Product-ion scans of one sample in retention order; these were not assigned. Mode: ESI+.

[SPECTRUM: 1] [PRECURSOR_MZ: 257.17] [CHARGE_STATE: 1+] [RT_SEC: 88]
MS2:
84.081 100
85.084 9
129.102 5
134.956 7
150.951 6
198.123 25
199.127 5
238.155 13
257.168 13
$$$$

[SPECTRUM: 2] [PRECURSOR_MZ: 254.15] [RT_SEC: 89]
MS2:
179.105 7
180.113 35
194.129 6
222.123 100
223.127 8
236.139 12
$$$$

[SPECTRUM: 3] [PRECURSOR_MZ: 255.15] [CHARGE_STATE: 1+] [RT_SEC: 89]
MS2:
84.081 37
179.105 9
180.113 41
181.117 6
194.129 7
198.124 10
222.124 100
223.127 25
236.139 13
238.155 6
$$$$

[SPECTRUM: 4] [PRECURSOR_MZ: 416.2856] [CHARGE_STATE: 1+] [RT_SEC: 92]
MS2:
89.060 100
133.086 33
$$$$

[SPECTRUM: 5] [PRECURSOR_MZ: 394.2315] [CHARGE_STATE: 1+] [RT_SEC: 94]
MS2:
266.184 29
267.187 2
394.231 100
$$$$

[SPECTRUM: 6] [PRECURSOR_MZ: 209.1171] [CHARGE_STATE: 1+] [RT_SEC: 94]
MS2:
83.050 24
107.086 28
121.101 30
131.085 58
145.101 38
149.096 100
163.112 35
191.106 48
203.938 30
209.117 45
$$$$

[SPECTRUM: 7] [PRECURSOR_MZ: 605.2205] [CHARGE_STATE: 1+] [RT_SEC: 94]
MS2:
85.972 4
124.988 5
185.041 6
365.197 5
409.127 5
411.139 7
427.135 20
442.160 9
443.167 90
605.220 100
$$$$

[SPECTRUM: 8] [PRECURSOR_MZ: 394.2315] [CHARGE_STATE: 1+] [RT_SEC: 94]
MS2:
266.184 31
267.187 9
394.231 100
$$$$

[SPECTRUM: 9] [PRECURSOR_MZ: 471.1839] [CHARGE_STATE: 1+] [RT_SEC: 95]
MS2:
113.021 11
185.042 18
201.036 7
203.053 11
234.086 95
235.093 13
259.078 17
277.105 14
441.173 14
471.183 100
$$$$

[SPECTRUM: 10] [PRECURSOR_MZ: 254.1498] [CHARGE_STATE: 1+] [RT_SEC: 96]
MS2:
84.081 21
166.134 3
194.129 75
195.132 5
222.124 9
236.140 4
254.150 100
$$$$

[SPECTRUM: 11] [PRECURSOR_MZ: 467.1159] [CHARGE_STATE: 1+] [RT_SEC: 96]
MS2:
101.868 51
108.038 48
149.811 50
153.018 69
170.216 48
197.053 46
274.788 47
277.276 50
289.095 61
307.105 100
$$$$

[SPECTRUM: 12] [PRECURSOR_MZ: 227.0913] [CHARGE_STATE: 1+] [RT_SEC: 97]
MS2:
73.029 36
114.092 13
123.044 8
140.047 42
149.096 8
155.070 38
167.004 8
181.049 100
182.053 6
209.081 16
$$$$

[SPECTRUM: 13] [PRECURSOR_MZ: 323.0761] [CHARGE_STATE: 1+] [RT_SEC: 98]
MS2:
107.049 5
133.065 10
147.044 100
161.023 15
161.060 29
179.034 9
187.039 17
189.054 84
199.039 23
217.049 58
$$$$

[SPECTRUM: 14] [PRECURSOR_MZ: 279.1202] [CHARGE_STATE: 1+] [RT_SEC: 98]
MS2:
61.011 24
64.092 6
149.023 100
153.018 47
161.023 7
204.076 7
219.058 8
279.120 87
$$$$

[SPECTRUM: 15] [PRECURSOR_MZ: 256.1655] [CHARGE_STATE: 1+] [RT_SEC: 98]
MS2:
99.081 44
134.956 9
142.061 8
150.951 9
166.097 59
178.946 6
198.124 100
206.128 6
238.155 17
256.165 17
$$$$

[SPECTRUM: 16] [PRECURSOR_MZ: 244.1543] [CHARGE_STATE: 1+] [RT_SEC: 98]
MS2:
85.065 72
113.060 44
114.091 100
132.102 18
$$$$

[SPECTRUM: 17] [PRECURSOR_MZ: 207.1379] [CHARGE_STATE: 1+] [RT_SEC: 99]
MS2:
95.086 100
107.086 19
119.086 25
121.101 18
123.081 76
147.117 17
149.096 55
161.132 24
189.127 28
207.138 28
$$$$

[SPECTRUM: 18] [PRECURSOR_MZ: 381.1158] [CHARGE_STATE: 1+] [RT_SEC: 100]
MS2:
63.902 51
84.081 3
181.039 3
204.115 10
205.118 4
352.993 3
381.114 100
$$$$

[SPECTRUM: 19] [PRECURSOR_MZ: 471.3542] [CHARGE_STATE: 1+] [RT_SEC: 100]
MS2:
114.091 100
209.165 40
227.175 52
228.159 83
245.186 48
322.248 30
341.242 44
358.270 55
453.343 35
471.354 49
$$$$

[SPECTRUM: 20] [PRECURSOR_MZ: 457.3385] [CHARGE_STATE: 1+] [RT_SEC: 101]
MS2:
96.081 11
114.091 100
131.118 12
209.165 9
227.175 41
228.159 19
244.202 18
340.259 17
357.286 8
439.327 15
$$$$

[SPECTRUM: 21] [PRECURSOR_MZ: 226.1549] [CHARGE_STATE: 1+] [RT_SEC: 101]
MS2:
84.081 100
99.044 11
114.091 4
226.155 54
$$$$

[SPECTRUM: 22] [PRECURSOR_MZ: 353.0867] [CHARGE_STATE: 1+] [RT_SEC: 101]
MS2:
63.917 5
177.054 18
217.049 100
218.052 8
219.065 4
245.044 11
293.065 5
$$$$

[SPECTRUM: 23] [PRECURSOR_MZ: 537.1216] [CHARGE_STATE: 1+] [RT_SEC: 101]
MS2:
63.964 17
63.968 81
138.106 5
185.043 9
361.075 5
375.023 9
375.068 100
376.070 7
455.263 6
537.122 91
$$$$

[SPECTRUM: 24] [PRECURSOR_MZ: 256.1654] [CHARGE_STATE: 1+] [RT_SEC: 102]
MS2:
99.081 46
134.956 8
142.061 7
150.951 7
166.097 58
198.123 100
199.127 5
206.128 7
238.155 19
256.165 15
$$$$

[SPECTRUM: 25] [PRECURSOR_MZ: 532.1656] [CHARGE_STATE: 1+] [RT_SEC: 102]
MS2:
85.029 28
97.029 4
177.055 12
217.049 100
245.044 17
247.059 22
275.055 12
293.066 14
$$$$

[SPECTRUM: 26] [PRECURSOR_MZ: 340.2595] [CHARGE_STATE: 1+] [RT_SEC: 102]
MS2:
96.081 82
113.107 35
114.092 78
177.054 19
178.058 19
209.165 100
226.191 13
227.175 42
322.248 31
340.259 61
$$$$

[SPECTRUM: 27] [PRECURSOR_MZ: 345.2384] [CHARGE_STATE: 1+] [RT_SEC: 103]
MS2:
96.081 7
114.091 100
132.102 15
227.175 9
228.159 60
245.186 14
327.227 22
$$$$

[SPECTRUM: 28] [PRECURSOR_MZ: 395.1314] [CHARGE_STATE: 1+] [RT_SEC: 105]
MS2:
309.747 3
348.224 3
395.131 100
$$$$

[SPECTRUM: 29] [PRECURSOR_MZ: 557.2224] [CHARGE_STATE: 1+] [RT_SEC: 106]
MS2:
63.986 100
81.034 9
121.843 6
153.018 85
160.036 6
171.029 11
207.137 8
$$$$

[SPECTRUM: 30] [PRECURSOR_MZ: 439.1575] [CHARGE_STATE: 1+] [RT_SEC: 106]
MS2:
56.071 1
114.091 1
179.155 1
307.116 13
308.119 1
439.157 100
$$$$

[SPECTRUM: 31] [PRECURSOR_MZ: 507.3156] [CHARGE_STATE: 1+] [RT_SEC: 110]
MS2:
205.047 3
307.116 2
377.203 2
379.268 25
380.271 2
507.315 100
$$$$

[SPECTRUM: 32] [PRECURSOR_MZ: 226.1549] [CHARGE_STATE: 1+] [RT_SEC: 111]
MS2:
142.097 14
180.149 10
198.160 7
208.144 59
209.148 6
226.155 100
$$$$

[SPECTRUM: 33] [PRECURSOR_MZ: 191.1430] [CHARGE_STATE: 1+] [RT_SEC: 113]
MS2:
95.086 22
107.086 51
121.065 31
121.101 45
131.085 30
133.101 29
135.080 22
149.096 35
173.132 46
191.143 100
$$$$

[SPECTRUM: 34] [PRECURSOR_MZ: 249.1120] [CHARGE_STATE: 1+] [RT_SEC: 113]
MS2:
129.070 20
131.085 32
159.080 80
161.096 24
171.080 17
187.075 54
189.091 29
204.078 33
231.102 20
249.112 100
$$$$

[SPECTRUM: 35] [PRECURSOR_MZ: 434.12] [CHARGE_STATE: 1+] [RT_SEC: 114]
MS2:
283.060 100
284.063 36
309.075 19
313.070 72
314.074 29
323.091 23
337.070 28
338.074 14
349.070 16
361.070 12
$$$$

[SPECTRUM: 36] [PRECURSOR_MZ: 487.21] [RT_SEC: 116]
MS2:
335.094 9
354.988 3
355.172 5
366.990 49
367.993 8
370.984 2
385.000 11
397.000 2
403.010 9
487.215 100
$$$$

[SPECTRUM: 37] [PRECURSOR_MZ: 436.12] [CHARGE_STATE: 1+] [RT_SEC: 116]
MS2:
283.059 39
284.063 42
285.065 84
313.070 34
314.073 36
315.076 100
325.097 28
339.076 36
381.087 19
399.097 22
$$$$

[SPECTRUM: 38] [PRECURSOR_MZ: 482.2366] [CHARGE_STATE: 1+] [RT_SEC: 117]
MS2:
133.065 6
151.075 5
165.091 6
167.070 13
177.054 8
179.070 4
193.086 100
194.089 6
211.096 83
212.100 6
$$$$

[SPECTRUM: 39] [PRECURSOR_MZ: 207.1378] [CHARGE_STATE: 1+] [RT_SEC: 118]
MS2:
95.086 100
107.086 22
119.086 34
121.101 24
123.081 96
147.117 24
149.096 47
161.132 34
189.127 31
207.138 34
$$$$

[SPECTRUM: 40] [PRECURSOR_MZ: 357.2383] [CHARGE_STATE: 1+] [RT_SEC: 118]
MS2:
85.065 23
96.081 10
113.060 16
114.092 100
132.102 11
190.122 7
208.133 20
227.175 7
228.159 25
245.186 9
$$$$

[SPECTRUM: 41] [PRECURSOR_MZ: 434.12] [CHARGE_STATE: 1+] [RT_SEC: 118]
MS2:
283.060 93
284.064 40
309.075 12
313.070 100
314.074 43
323.091 26
337.071 31
338.074 17
379.081 15
397.092 18
$$$$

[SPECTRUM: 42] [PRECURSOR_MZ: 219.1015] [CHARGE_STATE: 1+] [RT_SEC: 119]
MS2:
129.070 15
131.085 31
141.070 16
157.064 18
159.080 27
174.067 43
186.067 15
189.091 100
201.091 43
219.101 38
$$$$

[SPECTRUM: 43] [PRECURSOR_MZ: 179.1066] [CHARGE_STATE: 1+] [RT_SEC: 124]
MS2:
93.070 12
105.070 9
107.086 34
123.080 7
133.101 58
134.956 21
150.951 15
161.096 27
174.985 6
179.106 100
$$$$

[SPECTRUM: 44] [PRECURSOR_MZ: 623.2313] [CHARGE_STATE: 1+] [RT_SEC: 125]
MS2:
193.086 7
201.037 6
203.052 16
232.071 14
233.078 11
234.086 100
235.093 14
413.158 22
604.401 8
623.234 8
$$$$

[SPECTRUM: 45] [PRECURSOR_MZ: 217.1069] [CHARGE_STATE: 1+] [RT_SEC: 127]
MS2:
55.055 11
83.050 19
89.060 8
101.060 16
111.044 66
127.075 8
129.055 8
155.070 100
173.081 38
217.107 22
$$$$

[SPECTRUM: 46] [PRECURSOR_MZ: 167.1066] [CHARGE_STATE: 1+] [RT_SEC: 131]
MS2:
69.070 24
79.055 21
93.070 28
97.065 74
107.086 100
113.060 26
121.101 24
139.112 38
149.096 34
167.107 32
$$$$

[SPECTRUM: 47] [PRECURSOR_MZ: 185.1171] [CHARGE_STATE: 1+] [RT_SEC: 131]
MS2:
69.070 23
71.050 19
87.044 32
93.070 26
97.065 40
107.086 34
113.060 100
121.101 37
125.096 51
139.112 77
$$$$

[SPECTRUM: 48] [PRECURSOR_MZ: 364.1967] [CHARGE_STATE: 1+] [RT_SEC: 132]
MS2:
87.044 18
97.065 24
107.086 43
113.060 28
115.039 21
121.101 20
125.096 14
139.112 100
149.096 23
167.107 66
$$$$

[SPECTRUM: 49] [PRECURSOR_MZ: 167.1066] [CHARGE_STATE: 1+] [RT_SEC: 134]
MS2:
69.071 18
79.055 17
83.050 13
93.070 24
97.065 23
107.086 100
121.101 25
139.112 17
149.096 28
167.107 24
$$$$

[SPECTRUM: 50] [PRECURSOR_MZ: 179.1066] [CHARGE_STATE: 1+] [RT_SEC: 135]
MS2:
63.999 4
91.054 4
93.070 11
105.070 9
107.086 29
119.086 5
121.065 5
133.101 52
161.096 27
179.107 100
$$$$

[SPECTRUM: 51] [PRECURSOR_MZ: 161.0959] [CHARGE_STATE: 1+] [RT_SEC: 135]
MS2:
91.055 12
105.070 43
118.065 8
119.086 6
131.085 5
133.101 100
134.104 5
143.085 4
161.096 43
$$$$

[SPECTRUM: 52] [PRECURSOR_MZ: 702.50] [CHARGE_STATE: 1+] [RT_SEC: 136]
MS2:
701.494 100
702.497 85
$$$$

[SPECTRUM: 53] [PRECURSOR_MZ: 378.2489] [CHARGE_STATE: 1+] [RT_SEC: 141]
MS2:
71.050 16
81.070 16
93.070 18
107.086 7
114.092 60
115.095 5
135.117 39
153.127 100
$$$$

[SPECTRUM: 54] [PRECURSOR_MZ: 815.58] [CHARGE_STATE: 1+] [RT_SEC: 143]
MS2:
64.096 2
511.311 1
563.853 1
815.582 100
$$$$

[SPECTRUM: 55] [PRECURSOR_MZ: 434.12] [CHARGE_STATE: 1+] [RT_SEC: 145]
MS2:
71.050 39
72.053 4
85.029 37
287.055 100
288.059 35
$$$$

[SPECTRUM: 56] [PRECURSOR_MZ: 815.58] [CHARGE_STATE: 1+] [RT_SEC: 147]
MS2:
64.028 10
83.865 1
283.154 1
336.334 1
459.678 1
815.580 100
$$$$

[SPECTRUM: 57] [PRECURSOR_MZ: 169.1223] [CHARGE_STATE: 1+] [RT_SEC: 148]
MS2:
67.055 6
71.050 37
71.086 50
81.070 15
99.081 37
141.127 100
142.131 4
$$$$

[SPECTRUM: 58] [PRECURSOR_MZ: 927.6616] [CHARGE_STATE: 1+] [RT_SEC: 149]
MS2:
927.661 100
$$$$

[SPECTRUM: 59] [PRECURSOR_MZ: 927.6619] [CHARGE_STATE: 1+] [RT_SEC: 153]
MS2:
927.661 100
$$$$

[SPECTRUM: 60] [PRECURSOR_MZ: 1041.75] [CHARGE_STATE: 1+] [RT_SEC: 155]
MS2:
1040.745 88
1041.748 100
$$$$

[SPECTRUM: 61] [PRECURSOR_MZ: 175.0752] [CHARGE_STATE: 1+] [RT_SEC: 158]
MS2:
91.055 69
107.049 10
115.054 11
117.070 19
119.086 15
132.057 23
147.080 100
148.083 5
160.052 17
175.075 56
$$$$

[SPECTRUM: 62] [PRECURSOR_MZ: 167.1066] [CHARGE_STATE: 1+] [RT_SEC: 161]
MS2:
69.071 18
79.055 18
93.070 26
97.065 50
107.086 100
113.060 21
121.101 26
139.112 32
149.096 34
167.107 32
$$$$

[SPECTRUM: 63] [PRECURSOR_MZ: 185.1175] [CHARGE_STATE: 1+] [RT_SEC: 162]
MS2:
69.071 21
87.045 22
93.070 22
97.065 21
107.086 30
113.060 100
121.102 33
125.096 47
139.112 61
167.107 19
$$$$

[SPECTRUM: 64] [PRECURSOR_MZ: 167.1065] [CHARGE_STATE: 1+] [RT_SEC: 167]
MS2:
69.070 17
79.055 19
83.049 13
93.070 20
97.065 9
107.086 100
121.101 26
139.111 14
149.096 30
167.106 26
$$$$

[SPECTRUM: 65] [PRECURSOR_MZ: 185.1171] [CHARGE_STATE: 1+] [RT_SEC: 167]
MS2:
69.070 72
93.070 31
101.024 29
107.086 77
111.044 30
113.060 100
121.101 44
125.096 53
139.111 79
149.096 31
$$$$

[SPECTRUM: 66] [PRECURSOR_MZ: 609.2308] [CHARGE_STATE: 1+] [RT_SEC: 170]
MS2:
114.091 24
379.113 9
382.136 23
383.142 8
394.136 25
397.124 27
411.140 10
412.149 100
413.153 13
609.229 24
$$$$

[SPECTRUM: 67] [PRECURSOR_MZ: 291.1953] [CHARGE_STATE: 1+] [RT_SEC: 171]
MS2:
69.070 100
81.070 50
93.070 28
95.086 49
107.086 32
109.101 34
121.101 33
149.096 29
151.075 43
291.194 34
$$$$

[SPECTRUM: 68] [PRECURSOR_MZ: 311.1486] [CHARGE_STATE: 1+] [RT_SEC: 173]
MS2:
69.034 10
79.055 26
81.034 11
85.029 9
93.070 70
111.044 8
121.101 45
131.085 7
149.096 100
167.106 8
$$$$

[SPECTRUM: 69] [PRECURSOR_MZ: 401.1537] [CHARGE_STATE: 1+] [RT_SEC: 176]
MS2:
107.048 32
114.090 76
159.078 18
167.067 94
187.073 17
217.082 51
247.092 18
315.081 100
330.104 60
343.112 22
$$$$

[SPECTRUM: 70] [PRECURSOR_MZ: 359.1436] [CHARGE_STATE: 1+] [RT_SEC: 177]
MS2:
114.090 35
121.028 35
240.075 37
253.083 96
253.119 38
299.124 40
300.097 31
313.104 100
313.141 61
327.120 40
$$$$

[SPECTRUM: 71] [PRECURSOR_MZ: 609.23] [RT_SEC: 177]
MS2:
114.090 54
177.053 42
271.058 18
313.067 21
379.112 10
382.136 22
394.134 32
397.120 27
412.146 100
413.150 18
$$$$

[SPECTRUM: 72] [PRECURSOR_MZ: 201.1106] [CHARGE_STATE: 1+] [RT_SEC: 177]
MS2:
55.054 62
83.049 22
101.059 83
111.043 100
129.053 53
145.100 25
155.973 15
159.115 17
177.954 15
201.110 33
$$$$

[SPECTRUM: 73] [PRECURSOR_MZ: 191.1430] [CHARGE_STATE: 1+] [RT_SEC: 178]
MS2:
107.086 33
109.065 17
109.101 80
121.101 24
131.085 40
133.101 34
135.080 77
147.116 14
173.132 57
191.143 100
$$$$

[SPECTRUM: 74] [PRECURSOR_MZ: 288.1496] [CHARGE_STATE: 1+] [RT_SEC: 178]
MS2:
94.065 10
195.091 100
196.095 7
288.149 65
$$$$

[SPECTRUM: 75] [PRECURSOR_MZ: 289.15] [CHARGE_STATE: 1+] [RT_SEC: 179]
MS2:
94.065 10
195.091 100
196.095 22
289.152 21
$$$$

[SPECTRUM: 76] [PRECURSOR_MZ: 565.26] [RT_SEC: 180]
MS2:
114.091 17
145.028 34
177.054 100
$$$$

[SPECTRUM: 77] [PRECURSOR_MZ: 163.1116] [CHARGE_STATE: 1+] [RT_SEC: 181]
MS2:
79.055 36
84.960 54
93.070 58
107.086 55
113.964 22
117.070 29
121.065 23
135.117 37
145.101 61
163.111 100
$$$$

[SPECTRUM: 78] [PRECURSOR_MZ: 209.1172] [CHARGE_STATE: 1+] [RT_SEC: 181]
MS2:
67.055 33
79.055 49
81.070 52
93.070 84
95.086 100
107.086 76
135.117 74
145.101 60
163.111 43
203.938 41
$$$$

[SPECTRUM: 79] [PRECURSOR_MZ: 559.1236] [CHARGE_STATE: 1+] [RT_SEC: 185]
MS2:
153.018 100
154.021 4
231.065 6
241.049 5
269.044 35
271.059 45
297.039 44
298.043 5
$$$$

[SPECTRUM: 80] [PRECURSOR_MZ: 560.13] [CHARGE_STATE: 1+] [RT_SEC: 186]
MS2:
114.091 6
153.018 100
154.021 10
231.065 9
269.044 35
270.047 10
271.060 42
272.063 10
297.039 32
298.042 10
$$$$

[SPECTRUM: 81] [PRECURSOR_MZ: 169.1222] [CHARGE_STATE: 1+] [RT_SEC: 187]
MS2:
67.055 8
71.050 40
71.086 49
81.070 17
99.081 40
111.044 5
128.951 4
141.127 100
142.130 5
$$$$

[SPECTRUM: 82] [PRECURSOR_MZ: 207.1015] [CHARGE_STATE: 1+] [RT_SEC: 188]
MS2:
105.070 9
107.086 8
115.964 11
123.044 14
161.096 39
161.132 10
184.969 19
189.091 100
190.095 9
207.102 23
$$$$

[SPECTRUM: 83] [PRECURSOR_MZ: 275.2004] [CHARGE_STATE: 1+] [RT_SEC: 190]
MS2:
81.070 59
91.055 40
93.070 41
95.086 43
105.070 83
107.085 47
119.085 85
133.101 100
147.117 73
275.200 83
$$$$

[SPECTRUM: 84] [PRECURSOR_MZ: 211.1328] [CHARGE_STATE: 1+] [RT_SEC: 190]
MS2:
67.055 38
81.070 99
91.055 44
105.070 51
119.086 51
121.101 39
123.117 49
147.117 100
157.101 44
175.111 31
$$$$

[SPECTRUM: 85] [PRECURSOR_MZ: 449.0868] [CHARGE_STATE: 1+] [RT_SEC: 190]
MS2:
114.091 15
149.023 11
153.018 81
179.034 13
215.070 11
231.065 14
267.064 30
295.059 100
297.075 58
323.055 91
$$$$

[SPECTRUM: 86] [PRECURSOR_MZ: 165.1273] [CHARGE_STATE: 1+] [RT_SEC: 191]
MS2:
81.070 45
91.054 23
93.070 24
105.070 40
107.086 24
115.964 27
119.086 36
121.101 52
147.117 85
165.127 100
$$$$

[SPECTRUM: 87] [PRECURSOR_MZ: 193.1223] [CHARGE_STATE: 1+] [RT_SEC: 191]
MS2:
91.055 32
105.070 32
109.065 22
119.086 30
133.101 47
147.117 79
149.096 21
157.101 63
175.112 100
193.122 66
$$$$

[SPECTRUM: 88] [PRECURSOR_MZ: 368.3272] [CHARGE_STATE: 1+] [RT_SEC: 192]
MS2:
60.056 100
72.056 7
81.070 71
95.086 14
137.132 15
196.181 7
214.191 47
368.327 36
$$$$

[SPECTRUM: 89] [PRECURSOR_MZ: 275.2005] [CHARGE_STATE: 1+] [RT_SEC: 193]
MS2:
81.070 53
91.054 39
93.070 42
95.086 39
105.070 76
107.086 37
119.086 72
133.101 100
147.117 58
275.200 86
$$$$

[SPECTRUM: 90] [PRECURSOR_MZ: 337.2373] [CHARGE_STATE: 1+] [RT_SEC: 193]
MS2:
81.070 20
95.086 29
107.086 39
109.101 23
121.101 36
135.080 100
135.117 26
147.117 32
149.096 24
337.237 40
$$$$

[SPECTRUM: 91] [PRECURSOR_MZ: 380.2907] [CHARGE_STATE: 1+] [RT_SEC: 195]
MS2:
60.056 100
64.021 24
81.070 32
93.070 20
95.086 19
114.091 20
140.118 52
226.155 63
348.264 38
380.290 36
$$$$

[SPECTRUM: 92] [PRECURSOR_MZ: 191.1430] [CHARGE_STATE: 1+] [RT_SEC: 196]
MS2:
71.050 36
107.086 75
109.101 66
121.101 59
131.085 43
133.101 41
135.080 26
147.117 31
173.132 50
191.143 100
$$$$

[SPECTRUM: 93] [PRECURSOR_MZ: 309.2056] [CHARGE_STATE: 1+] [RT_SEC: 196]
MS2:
67.055 6
69.070 6
81.034 17
81.070 19
91.054 5
95.086 14
97.102 6
114.091 6
147.044 100
309.203 16
$$$$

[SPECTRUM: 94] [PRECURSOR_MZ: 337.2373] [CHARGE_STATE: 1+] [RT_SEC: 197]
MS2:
81.070 35
93.070 32
95.086 34
107.086 36
109.101 38
121.101 33
135.080 100
135.117 38
147.117 35
337.237 44
$$$$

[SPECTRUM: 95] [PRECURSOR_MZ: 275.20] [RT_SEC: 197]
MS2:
69.070 39
81.070 60
91.054 47
95.086 54
105.070 80
107.086 51
119.085 78
133.101 86
147.117 64
275.200 100
$$$$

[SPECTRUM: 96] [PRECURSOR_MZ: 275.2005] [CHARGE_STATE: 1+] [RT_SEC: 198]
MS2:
81.070 49
91.055 44
93.070 39
95.086 42
105.070 91
107.086 44
119.086 77
133.101 100
147.117 68
275.200 83
$$$$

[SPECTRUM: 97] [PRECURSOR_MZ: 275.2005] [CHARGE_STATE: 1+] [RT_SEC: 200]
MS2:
81.070 34
91.055 34
93.070 32
105.070 74
107.086 38
119.086 59
133.101 100
145.101 28
147.117 61
275.200 90
$$$$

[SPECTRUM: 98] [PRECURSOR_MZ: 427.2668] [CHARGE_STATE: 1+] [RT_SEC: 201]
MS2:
59.998 2
68.008 2
81.070 2
95.086 2
114.092 5
121.029 3
182.926 2
365.364 2
366.683 2
427.266 100
$$$$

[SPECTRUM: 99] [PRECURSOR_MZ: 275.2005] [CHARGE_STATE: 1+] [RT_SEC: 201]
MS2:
81.070 46
91.055 39
93.070 36
95.086 32
105.070 72
107.086 36
119.086 72
133.101 100
147.117 63
275.200 74
$$$$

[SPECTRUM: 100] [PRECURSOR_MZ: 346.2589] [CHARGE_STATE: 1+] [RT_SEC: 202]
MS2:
67.055 24
69.070 16
81.070 14
95.086 15
109.101 26
114.091 100
119.085 13
147.117 15
155.106 15
173.117 15
$$$$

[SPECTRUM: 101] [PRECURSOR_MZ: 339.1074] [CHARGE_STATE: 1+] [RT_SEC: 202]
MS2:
69.034 4
81.034 19
85.029 8
109.029 6
145.028 43
177.054 100
178.058 4
$$$$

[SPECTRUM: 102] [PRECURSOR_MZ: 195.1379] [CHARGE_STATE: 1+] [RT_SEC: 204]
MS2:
67.055 12
69.070 12
81.034 10
81.070 19
90.948 9
93.070 14
95.086 10
118.925 11
135.117 14
195.138 100
$$$$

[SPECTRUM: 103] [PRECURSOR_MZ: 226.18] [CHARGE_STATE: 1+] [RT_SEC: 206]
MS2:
69.070 37
81.070 69
83.086 76
95.086 59
97.101 55
107.086 51
121.101 40
163.148 62
180.174 100
226.180 31
$$$$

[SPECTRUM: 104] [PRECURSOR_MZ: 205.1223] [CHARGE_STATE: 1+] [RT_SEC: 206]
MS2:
105.070 16
107.085 9
113.963 8
119.085 26
121.101 22
145.101 100
147.080 68
163.111 55
187.111 11
205.122 15
$$$$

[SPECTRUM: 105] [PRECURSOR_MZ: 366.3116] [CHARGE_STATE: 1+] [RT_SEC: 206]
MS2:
60.056 34
69.070 11
81.070 36
128.118 24
135.117 9
153.127 12
196.180 31
212.175 100
213.179 10
366.311 75
$$$$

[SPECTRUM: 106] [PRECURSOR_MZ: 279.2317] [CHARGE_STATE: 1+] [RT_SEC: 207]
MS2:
67.055 72
69.070 34
81.070 98
93.070 27
95.086 100
107.086 27
109.101 58
121.101 32
123.117 24
135.117 29
$$$$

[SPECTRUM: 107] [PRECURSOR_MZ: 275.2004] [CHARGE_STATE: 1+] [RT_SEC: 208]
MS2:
67.055 33
81.070 49
91.055 35
95.086 40
105.070 73
119.086 79
133.101 83
145.101 34
147.117 85
275.200 100
$$$$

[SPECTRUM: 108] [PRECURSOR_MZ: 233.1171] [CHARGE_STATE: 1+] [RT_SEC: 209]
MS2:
205.086 100
206.089 10
233.117 13
$$$$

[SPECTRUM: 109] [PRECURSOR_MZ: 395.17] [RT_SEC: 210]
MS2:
98.097 100
140.118 24
182.154 16
311.117 49
$$$$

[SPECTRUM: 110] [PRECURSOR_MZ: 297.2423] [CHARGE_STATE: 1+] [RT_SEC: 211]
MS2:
67.055 66
69.070 32
81.070 100
83.049 28
93.070 30
95.086 94
107.086 34
109.101 62
121.101 35
135.117 29
$$$$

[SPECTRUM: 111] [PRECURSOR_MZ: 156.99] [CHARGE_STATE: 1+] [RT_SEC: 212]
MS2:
53.940 8
74.938 31
78.997 11
92.948 11
97.008 22
106.992 62
115.964 100
125.002 77
126.955 10
133.974 20
$$$$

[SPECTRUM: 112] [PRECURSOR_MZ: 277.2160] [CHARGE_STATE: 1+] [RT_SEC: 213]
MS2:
67.055 50
79.055 48
81.070 68
93.070 100
95.086 58
107.086 71
121.101 46
133.101 33
135.117 48
277.216 49
$$$$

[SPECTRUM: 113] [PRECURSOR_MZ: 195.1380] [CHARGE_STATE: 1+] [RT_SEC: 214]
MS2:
67.055 57
79.055 34
81.070 100
93.070 70
95.086 50
107.086 36
133.101 50
135.117 68
159.117 31
195.138 33
$$$$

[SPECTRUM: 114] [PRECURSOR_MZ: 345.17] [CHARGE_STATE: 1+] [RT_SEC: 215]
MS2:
106.042 23
123.044 28
131.049 10
137.060 78
138.068 100
139.071 15
163.076 8
189.091 18
313.034 33
330.037 27
$$$$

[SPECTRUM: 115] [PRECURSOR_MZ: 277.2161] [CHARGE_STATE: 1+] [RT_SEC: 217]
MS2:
67.055 53
79.055 44
81.070 67
93.070 100
95.086 53
107.086 74
121.101 51
133.101 30
135.117 47
277.216 63
$$$$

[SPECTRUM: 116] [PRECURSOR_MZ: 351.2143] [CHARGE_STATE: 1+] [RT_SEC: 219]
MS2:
67.055 5
79.055 4
81.070 12
93.070 5
105.070 4
107.086 6
109.101 4
119.086 6
319.188 8
351.214 100
$$$$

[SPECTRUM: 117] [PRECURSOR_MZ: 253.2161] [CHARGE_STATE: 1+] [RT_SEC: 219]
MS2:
55.055 53
67.055 44
69.070 100
81.070 86
83.086 84
95.086 80
97.101 58
109.101 48
121.101 59
135.117 46
$$$$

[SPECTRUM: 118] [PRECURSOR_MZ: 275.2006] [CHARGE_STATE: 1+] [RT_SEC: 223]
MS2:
81.070 49
91.055 54
93.070 33
105.070 73
107.086 38
119.086 71
133.101 97
145.101 34
147.117 72
275.201 100
$$$$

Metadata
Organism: Euphorbiaceae
Acquired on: Q-Exactive Plus
Preparation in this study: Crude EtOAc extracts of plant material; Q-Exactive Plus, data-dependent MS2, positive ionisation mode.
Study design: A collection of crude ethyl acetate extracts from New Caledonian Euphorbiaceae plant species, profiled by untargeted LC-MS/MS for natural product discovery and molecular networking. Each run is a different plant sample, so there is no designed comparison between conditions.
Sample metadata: method: Q-Exactive Plus, ddMS2, positive mode; extract: ethyl acetate; material: plant crude extract; setting: New Caledonia
Study: New Caledonian Euphorbiaceae part1
Repository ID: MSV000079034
